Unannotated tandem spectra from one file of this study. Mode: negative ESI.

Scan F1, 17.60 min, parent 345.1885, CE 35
327.1760 <100>
317.0286 <73>
234.9434 <31>
277.0931 <30>
113.0355 <21>
277.1918 <15>
285.1618 <14>
328.1795 <12>
157.0296 <11>
315.0128 <9>
129.0320 <7>
283.1824 <7>
318.0323 <6>
265.0969 <5>
209.0998 <4>
175.0418 <4>
299.1756 <4>
265.1332 <3>
308.9376 <3>
299.0487 <3>
286.1646 <2>
248.9594 <2>
278.0971 <2>
265.1699 <2>
277.0204 <2>
309.9966 <2>
247.0848 <2>
288.9941 <2>
269.1653 <2>
211.1543 <1>
319.0460 <1>
278.1949 <1>
291.0110 <1>
319.0113 <1>
219.1235 <1>
266.1075 <1>

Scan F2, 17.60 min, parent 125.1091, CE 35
97.0749 <100>
57.0399 <14>
80.0342 <8>
83.0580 <7>
71.0569 <3>
96.9692 <2>
69.0410 <2>
105.0809 <2>
95.0591 <2>
98.0784 <2>
81.0420 <1>

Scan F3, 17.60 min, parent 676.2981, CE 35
490.2074 <100>
534.1972 <88>
391.1029 <60>
491.2110 <16>
535.2002 <13>
392.1069 <7>
431.1345 <5>
390.8308 <4>
557.2593 <3>
579.1139 <3>
390.7736 <3>
546.8845 <2>
390.9084 <2>
193.0351 <1>

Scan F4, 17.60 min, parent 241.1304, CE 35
197.1360 <100>
179.1238 <46>
181.1032 <23>
223.1178 <20>
161.0387 <19>
198.1396 <11>
197.9106 <7>
153.9165 <7>
226.0688 <6>
180.1272 <5>
97.0741 <4>
135.1297 <4>
137.1094 <3>
182.1067 <2>
224.1213 <2>
163.0910 <2>
161.1114 <2>
215.0791 <1>
172.9555 <1>

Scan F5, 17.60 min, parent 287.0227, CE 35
243.0321 <100>
269.0119 <10>
244.0352 <8>
225.0220 <4>
207.0659 <3>
219.0635 <2>
218.8667 <1>
116.9277 <1>
270.0137 <1>
227.1284 <1>
269.1390 <1>
242.0359 <1>

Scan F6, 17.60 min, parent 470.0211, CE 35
434.0431 <100>
349.0173 <59>
260.8732 <38>
198.8654 <33>
187.0067 <27>
453.1734 <27>
402.2126 <20>
293.0430 <18>
293.1374 <17>
435.0457 <16>
402.8050 <15>
271.0609 <14>
350.0200 <13>
196.8859 <13>
391.0722 <12>
390.0534 <11>
450.0609 <10>
403.1132 <10>
295.1537 <10>
259.0191 <10>
193.0350 <10>
351.1631 <9>
451.0649 <8>
293.1020 <8>
390.9128 <8>
141.8673 <8>
226.8598 <8>
267.0717 <7>
401.1813 <7>
293.0670 <7>
184.8859 <7>
175.0242 <7>
176.9039 <6>
408.0190 <6>
426.7826 <6>
425.1455 <5>

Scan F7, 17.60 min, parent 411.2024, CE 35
249.1342 <100>
205.1403 <28>
250.1378 <12>
331.0090 <10>
206.1437 <3>
375.9482 <3>
235.1158 <3>
343.1692 <2>
193.0510 <2>
175.0384 <2>
393.2246 <1>
367.2085 <1>
283.1359 <1>

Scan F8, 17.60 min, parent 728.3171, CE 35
383.1017 <100>
591.1594 <57>
457.1020 <41>
345.1548 <36>
711.2524 <20>
444.0717 <13>
397.1497 <11>
398.1535 <10>
382.1538 <10>
661.0066 <9>
318.9973 <9>
306.9556 <8>
559.1327 <8>
442.8701 <7>
608.1514 <6>
443.1228 <6>
453.0555 <6>
683.1990 <5>
551.2480 <5>
659.9473 <5>
552.2510 <4>
681.9613 <4>
361.1496 <4>
346.1583 <3>
317.0182 <3>
240.0537 <3>
380.8222 <3>
483.1164 <2>
307.9591 <2>
660.9445 <2>
543.1692 <2>
541.1233 <2>
367.1358 <1>
471.1164 <1>
682.0414 <1>

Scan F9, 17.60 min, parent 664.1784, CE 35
212.0170 <100>
622.2122 <27>
213.0208 <6>
620.2517 <5>
618.0679 <3>
621.2533 <2>
621.1655 <1>
429.1658 <1>

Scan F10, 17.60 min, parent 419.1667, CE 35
209.0790 <100>
187.0971 <13>
210.0823 <7>
351.0101 <4>
243.0766 <4>
376.1608 <2>
181.0841 <2>
360.9664 <2>
372.9757 <1>
125.0964 <1>
243.0640 <1>
402.1773 <1>
374.9920 <1>

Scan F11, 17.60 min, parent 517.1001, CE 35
341.0672 <100>
294.9736 <37>
397.1499 <12>
342.0704 <10>
232.9734 <5>
178.9628 <3>
397.0026 <2>
175.0244 <2>
252.9632 <2>
398.1534 <2>
396.7870 <2>
295.9768 <2>
471.0743 <1>
306.9560 <1>
481.0709 <1>
319.1911 <1>

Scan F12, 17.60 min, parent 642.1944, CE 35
212.0172 <100>
529.0986 <38>
598.2377 <10>
596.0854 <9>
530.1012 <7>
431.1712 <6>
213.0210 <6>
599.2434 <6>
453.1546 <5>
430.1687 <4>
452.1527 <3>
387.1193 <3>
600.0860 <3>
429.1655 <2>
254.8753 <2>
451.1498 <2>
597.0853 <2>
331.9787 <1>

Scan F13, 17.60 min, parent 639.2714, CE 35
429.1652 <100>
451.1490 <82>
408.1395 <23>
430.1687 <15>
209.0943 <15>
452.1523 <13>
386.1555 <11>
215.0327 <5>
593.0940 <4>
596.2515 <4>
409.1428 <3>
603.0479 <3>
212.0172 <2>
387.1595 <2>
193.0484 <2>
621.2433 <2>
428.1479 <2>
571.2657 <2>
463.2715 <2>
329.0547 <1>
597.2559 <1>

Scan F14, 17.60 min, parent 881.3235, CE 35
429.1629 <100>
386.1535 <21>
430.1665 <16>
838.3088 <5>
387.1570 <3>
839.3115 <1>

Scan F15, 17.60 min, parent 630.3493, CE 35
345.1547 <100>
454.9989 <73>
232.8736 <27>
408.9053 <17>
346.1579 <10>
306.8743 <7>
366.8955 <7>
613.0216 <5>
260.8724 <5>
187.0063 <5>
533.0327 <5>
585.0724 <5>
247.8383 <5>
346.9050 <4>
420.8885 <4>
583.9808 <4>
510.1826 <3>
510.9350 <3>
571.0104 <2>
584.9915 <2>
284.0930 <1>
262.8684 <1>
509.7184 <1>
591.9923 <1>
488.9004 <1>

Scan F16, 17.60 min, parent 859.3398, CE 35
429.1631 <100>
430.1667 <17>
386.1538 <10>
387.1571 <1>

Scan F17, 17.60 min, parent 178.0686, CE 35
133.9678 <100>
134.9612 <3>

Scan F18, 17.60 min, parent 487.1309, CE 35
451.1502 <100>
429.1664 <86>
408.1406 <63>
444.1206 <62>
215.0338 <24>
430.1698 <16>
452.1535 <16>
155.0070 <13>
445.1241 <11>
409.1441 <10>
386.1568 <10>
407.1370 <5>
428.1497 <4>
345.0223 <3>
193.0499 <3>
387.1598 <2>
469.2089 <2>
450.0763 <2>
251.0139 <2>
311.1743 <2>
153.0273 <1>
399.2183 <1>
301.9115 <1>
311.0489 <1>
212.0182 <1>
216.0373 <1>

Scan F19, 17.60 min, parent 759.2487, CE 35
583.2151 <100>
543.1688 <25>
345.1550 <18>
584.2179 <18>
413.0848 <17>
367.1369 <13>
740.8400 <10>
749.8429 <10>
741.3385 <10>
713.0468 <6>
741.8390 <5>
750.3431 <4>
732.3312 <3>
475.0556 <3>
480.9152 <3>
571.1144 <2>
712.9678 <1>
544.1735 <1>
582.9458 <1>

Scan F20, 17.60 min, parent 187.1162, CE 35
125.0841 <100>
169.0087 <1>

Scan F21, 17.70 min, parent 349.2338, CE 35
303.2236 <100>
269.0138 <49>
229.1798 <30>
181.0816 <17>
304.2273 <15>
349.2333 <13>
273.2102 <11>
199.0937 <8>
175.0396 <7>
257.1983 <7>
281.9000 <7>
231.1954 <6>
230.1832 <5>
281.8803 <5>
270.1736 <5>
332.1471 <4>
281.0590 <4>
333.9537 <4>
270.0173 <4>
280.8627 <4>
220.0012 <4>
220.9941 <4>
162.0364 <4>
157.1363 <3>
303.9230 <3>
218.9975 <3>
113.0332 <3>
260.8243 <3>
270.0682 <3>
233.1745 <3>
151.8996 <2>
321.8990 <2>
331.1837 <2>

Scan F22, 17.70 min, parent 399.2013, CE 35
193.0503 <100>
175.0380 <46>
205.1395 <42>
381.1883 <35>
223.1134 <31>
355.0448 <25>
353.1353 <23>
355.1467 <23>
113.0317 <19>
381.2233 <18>
339.0119 <17>
204.1317 <15>
339.1736 <14>
259.1556 <14>
354.1438 <12>
331.9599 <12>
157.0256 <11>
187.1271 <11>
131.0439 <10>
203.1238 <9>
363.1755 <8>
299.9856 <8>
221.1362 <7>
245.1381 <7>
353.9647 <7>
331.1059 <6>
223.1521 <6>
190.1149 <6>
247.1544 <6>
212.0188 <6>
319.9588 <6>
233.1370 <6>
176.0417 <5>
323.1777 <5>
275.1513 <5>
353.1581 <5>

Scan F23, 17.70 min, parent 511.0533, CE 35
335.0202 <100>
294.9736 <35>
336.0235 <10>
391.1030 <6>
232.9733 <5>
322.9209 <5>
178.9628 <3>
444.0714 <2>
402.8774 <2>
252.9632 <2>
295.9766 <2>
334.1324 <2>
175.0243 <2>
340.9313 <2>
465.0265 <1>
396.0506 <1>
466.1061 <1>
390.7706 <1>
312.9841 <1>

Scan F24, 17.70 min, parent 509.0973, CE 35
463.0915 <100>
411.1287 <51>
472.0162 <26>
389.7695 <20>
389.1191 <19>
473.0197 <19>
489.0622 <16>
474.0392 <16>
464.0943 <15>
299.8891 <15>
464.0397 <14>
333.1328 <14>
252.9371 <12>
397.1500 <11>
345.1547 <11>
440.8276 <10>
175.0242 <10>
334.1322 <10>
471.0222 <8>
187.0063 <8>
440.8876 <7>
412.1322 <7>
333.0064 <7>
321.9994 <7>
333.0282 <6>
435.0036 <6>
367.1366 <6>
389.1450 <5>
193.0346 <5>
266.9163 <5>
394.0346 <5>
321.0650 <5>
294.9733 <4>
333.2067 <4>
333.1701 <4>
333.0973 <3>

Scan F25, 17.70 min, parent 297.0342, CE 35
271.0521 <100>
229.0400 <34>
282.0089 <28>
217.0695 <26>
238.0150 <24>
231.0559 <14>
225.0059 <10>
272.0557 <7>
118.9540 <6>
149.0756 <4>
164.9339 <4>
253.0401 <4>
203.0526 <3>
230.0435 <3>
147.0597 <2>
233.0660 <2>
279.1872 <2>
218.0733 <2>
229.1669 <2>
283.0120 <2>
201.0427 <2>
113.0356 <2>
166.9406 <2>
239.0184 <2>
189.0717 <2>
253.0776 <1>
253.8620 <1>
182.0999 <1>
253.1689 <1>
212.0227 <1>
202.0446 <1>

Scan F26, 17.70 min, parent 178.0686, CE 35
134.0815 <100>
135.0385 <1>

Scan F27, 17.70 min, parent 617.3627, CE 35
559.3509 <100>
560.3546 <18>
515.3209 <14>
516.3246 <2>
573.3681 <2>

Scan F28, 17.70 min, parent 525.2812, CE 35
349.2318 <100>
350.2355 <17>
175.0384 <2>

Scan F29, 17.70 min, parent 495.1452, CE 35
449.1342 <100>
450.1376 <18>
406.1248 <7>
427.1512 <5>
427.2328 <2>
407.1284 <2>
428.1553 <2>
465.2519 <1>

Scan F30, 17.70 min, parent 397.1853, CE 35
175.0383 <100>
221.1362 <89>
177.1422 <73>
113.0320 <26>
221.0977 <19>
222.1399 <11>
131.0441 <10>
178.1456 <9>
193.0506 <7>
187.0215 <6>
176.0413 <4>
191.1226 <4>
157.0258 <4>
379.1723 <4>
352.9714 <3>
235.1162 <3>
222.1013 <2>
231.0152 <2>
275.0453 <1>
337.1574 <1>
277.1313 <1>
